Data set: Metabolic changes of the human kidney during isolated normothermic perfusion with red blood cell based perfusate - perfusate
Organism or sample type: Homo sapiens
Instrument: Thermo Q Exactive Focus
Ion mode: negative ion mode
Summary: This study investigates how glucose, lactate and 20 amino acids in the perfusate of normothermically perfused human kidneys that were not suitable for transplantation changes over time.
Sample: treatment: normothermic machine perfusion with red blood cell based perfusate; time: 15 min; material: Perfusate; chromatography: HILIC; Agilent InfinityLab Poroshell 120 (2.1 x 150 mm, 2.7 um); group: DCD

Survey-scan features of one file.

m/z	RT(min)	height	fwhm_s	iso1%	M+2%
183.097	5.80	5.5e4	237	-	-
89.002	5.80	2.3e5	2	-	-
297.080	5.81	3.4e4	36	-	-
89.047	5.82	2.6e5	5	-	-
135.031	5.82	4.9e4	77	-	-
257.239	5.82	4.5e4	239	-	-
105.019	5.82	3.7e4	3	-	-
89.001	5.83	2.1e5	1	-	-
131.061	5.83	4.6e4	238	-	-
134.080	5.83	3.9e4	107	-	-
89.042	5.84	4.9e4	5	-	-
89.006	5.84	4.3e4	3	-	-
89.002	5.84	2.2e5	2	-	-
89.047	5.84	1.9e5	3	-	-
186.975	5.84	4.0e4	7	-	-
151.042	5.85	4.7e4	14	-	-
92.034	5.85	3.7e4	2	-	-
187.111	5.85	3.2e4	6	-	-
217.854	5.87	3.7e4	9	-	-
89.046	5.88	2.2e5	2	-	-
89.046	5.90	1.4e5	2	-	-
151.042	5.90	4.0e4	7	-	-
89.047	5.91	2.1e5	7	-	-
92.034	5.92	4.8e4	5	-	-
89.007	5.92	3.4e4	10	-	-
157.012	5.94	9.4e4	128	-	-
186.973	5.94	3.2e4	14	-	-
142.051	5.95	3.1e4	22	-	-
133.031	5.99	1.5e5	112	-	-
92.034	5.99	5.5e4	4	-	-
89.047	6.01	1.0e5	3	-	-
89.002	6.01	1.7e5	6	-	-
151.043	6.01	3.6e4	32	-	-
311.070	6.02	2.6e5	37	-	-
374.066	6.02	1.3e5	34	17	-
235.120	6.03	6.2e4	275	-	-
89.047	6.06	1.6e5	6	-	-
312.074	6.06	4.1e4	27	-	-
182.028	6.07	1.0e5	40	-	-
241.030	6.07	3.7e4	37	-	-
89.047	6.08	1.3e5	2	-	-
151.026	6.08	5.6e4	6	-	-
89.001	6.10	1.3e5	3	-	-
92.034	6.11	4.3e4	6	-	-
92.034	6.14	4.7e4	3	-	-
89.002	6.20	1.3e5	4	-	-
129.017	6.20	1.0e5	120	-	-
89.047	6.21	9.5e4	4	-	-
89.047	6.22	1.3e5	8	-	-
92.034	6.23	4.8e4	9	-	-
89.001	6.28	9.8e4	3	-	-
89.047	6.29	1.2e5	6	-	-
89.002	6.35	1.1e5	9	-	-
89.001	6.36	6.0e4	4	-	-
89.047	6.40	9.5e4	7	-	-
326.099	6.43	3.5e4	37	-	-
263.104	6.47	1.5e5	39	-	-
245.895	6.48	1.9e5	140	-	-
111.020	6.48	1.1e5	386	-	-
247.892	6.48	3.1e4	60	-	-
89.047	6.52	8.7e4	4	-	-
201.057	6.58	1.8e5	45	-	-
89.046	6.58	8.5e4	4	-	-
200.061	6.63	4.3e4	44	-	-
89.003	6.63	6.9e4	4	-	-
171.947	6.66	3.7e4	60	-	-
127.001	6.77	1.4e5	50	-	-
176.984	6.79	3.6e4	64	-	-
89.002	6.80	7.2e4	9	-	-
85.999	6.81	9.3e4	171	-	-
89.047	6.81	6.5e4	10	-	-
160.935	6.97	2.9e5	137	-	-
89.047	6.97	5.5e4	5	-	-
96.986	7.00	8.8e4	286	-	-
89.046	7.02	4.7e4	3	-	-
89.002	7.05	4.2e4	3	-	-
89.002	7.07	5.2e4	11	-	-
181.061	7.12	3.7e4	5	-	-
74.033	7.21	3.8e4	93	-	-
143.991	7.23	5.0e4	66	-	-
165.837	7.27	1.5e5	52	-	-
89.047	7.29	3.9e4	17	-	-
382.955	7.30	4.7e4	34	-	-
107.016	7.30	3.7e4	69	-	-
163.840	7.30	1.5e5	51	-	-
373.061	7.30	7.7e4	35	-	-
248.080	7.30	3.7e4	11	-	-
304.977	7.32	3.7e4	39	-	-
71.014	7.33	1.5e5	20	-	-
276.077	7.34	1.7e5	40	-	-
457.137	7.39	5.6e4	25	-	-
190.859	7.41	8.8e4	114	-	-
284.117	7.41	4.0e4	32	-	-
194.046	7.42	1.2e5	22	-	-
319.006	7.46	7.5e4	34	-	-
297.079	7.49	5.1e4	48	-	-
287.082	7.52	3.6e4	24	-	-
140.986	7.54	7.5e4	103	-	-
276.987	7.55	4.8e4	39	-	-
332.084	7.56	9.9e4	67	-	-
346.025	7.56	7.1e4	41	-	-
217.878	7.56	3.7e4	80	-	-
71.014	7.56	2.1e5	13	-	-
105.989	7.57	3.8e4	101	-	-
71.014	7.58	2.1e5	3	-	-
119.069	7.58	3.2e4	32	-	-
151.026	7.59	7.0e4	126	-	-
192.856	7.59	5.2e4	105	-	-
127.001	7.62	2.3e5	67	-	-
218.033	7.63	1.5e5	43	-	-
282.033	7.64	5.4e4	38	-	-
283.030	7.64	2.0e5	41	9	-
368.108	7.64	1.3e5	21	-	-
153.017	7.64	6.8e4	53	-	-
463.093	7.64	6.1e4	33	-	-
232.105	7.67	3.5e4	31	-	-
205.052	7.67	8.5e4	54	-	-
105.017	7.67	7.4e4	81	-	-
366.109	7.68	2.5e5	24	-	-
473.094	7.69	3.7e4	20	-	-
261.059	7.72	7.0e4	49	-	-
547.169	7.72	4.0e4	19	-	-
104.021	7.72	3.5e4	72	-	-
448.131	7.73	3.7e4	36	-	-
243.055	7.74	2.6e5	41	-	-
102.028	7.75	3.5e4	39	-	-
374.149	7.75	9.6e4	26	-	-
214.047	7.75	5.0e4	113	-	-
226.065	7.76	4.5e4	31	-	-
114.028	7.76	4.0e4	48	-	-
131.035	7.77	1.9e5	57	-	-
161.935	7.77	3.8e4	126	-	-
71.014	7.78	2.8e5	11	-	-
249.095	7.78	2.1e5	35	-	-
286.025	7.78	4.5e4	35	-	-
360.122	7.79	8.1e4	34	-	-
371.126	7.79	4.4e4	7	-	-
264.072	7.79	2.2e5	38	-	-
224.074	7.80	1.3e5	40	-	-
92.928	7.80	9.9e4	3	-	-
116.972	7.80	6.5e4	92	-	-
98.967	7.80	6.5e4	1	-	-
124.066	7.81	6.4e4	54	-	-
366.163	7.81	6.3e4	25	-	-
185.093	7.81	6.9e4	60	-	-
71.014	7.82	2.8e5	2	-	-
125.024	7.82	5.8e4	46	-	-
119.069	7.82	3.7e4	17	-	-
223.080	7.82	3.2e4	17	-	-
167.083	7.82	3.9e4	43	-	-
321.080	7.85	1.5e5	45	-	-
117.019	7.85	6.9e4	46	-	-
71.014	7.85	2.8e5	3	-	-
381.101	7.85	4.1e4	32	-	-
186.045	7.88	7.5e4	1	-	-
119.976	7.88	3.1e4	4	-	-
117.049	7.89	3.3e4	34	-	-
85.029	7.90	8.4e4	67	-	-
181.138	7.90	5.7e4	2	-	-
267.072	7.90	4.7e4	37	-	-
149.045	7.91	2.0e5	52	-	-
241.082	7.91	1.1e5	25	-	-
305.997	7.91	3.2e4	37	-	-
71.014	7.92	2.7e5	5	-	-
376.164	7.92	1.4e5	24	-	-
162.049	7.92	8.0e4	53	-	-
125.900	7.92	3.2e4	4	-	-
181.136	7.93	7.5e4	2	-	-
119.070	7.93	3.7e4	10	-	-
158.910	7.93	3.3e4	21	-	-
89.047	7.93	3.1e4	10	-	-
178.944	7.93	3.2e4	23	-	-
156.912	7.96	5.6e4	83	-	-
375.168	7.97	4.1e4	23	-	-
181.006	7.97	8.6e4	3	-	-
119.000	7.97	3.8e4	20	-	-
285.057	7.97	3.3e4	12	-	-
159.939	7.98	1.2e5	134	-	-
129.019	7.98	5.2e4	29	-	-
125.900	7.98	4.6e4	2	-	-
559.186	7.98	3.5e4	23	-	-
549.184	7.98	3.4e4	24	-	-
207.139	8.00	3.4e4	7	-	-
239.030	8.01	4.7e4	58	-	-
144.038	8.01	4.7e4	45	-	-
344.135	8.02	4.2e4	11	-	-
286.047	8.02	3.9e4	39	-	-
71.014	8.03	2.7e5	1	-	-
125.899	8.04	5.7e4	9	-	-
251.999	8.04	3.8e4	9	-	-
255.072	8.04	3.6e4	19	-	-
165.005	8.05	2.6e5	16	-	-
72.993	8.05	3.8e4	48	-	-
349.099	8.06	2.8e5	12	-	-
306.993	8.06	9.8e4	43	-	-
221.066	8.06	3.5e4	10	-	-
336.053	8.07	3.5e4	8	-	-
189.003	8.07	3.1e4	13	-	-
182.032	8.07	2.5e5	15	-	-
71.014	8.08	2.5e5	3	-	-
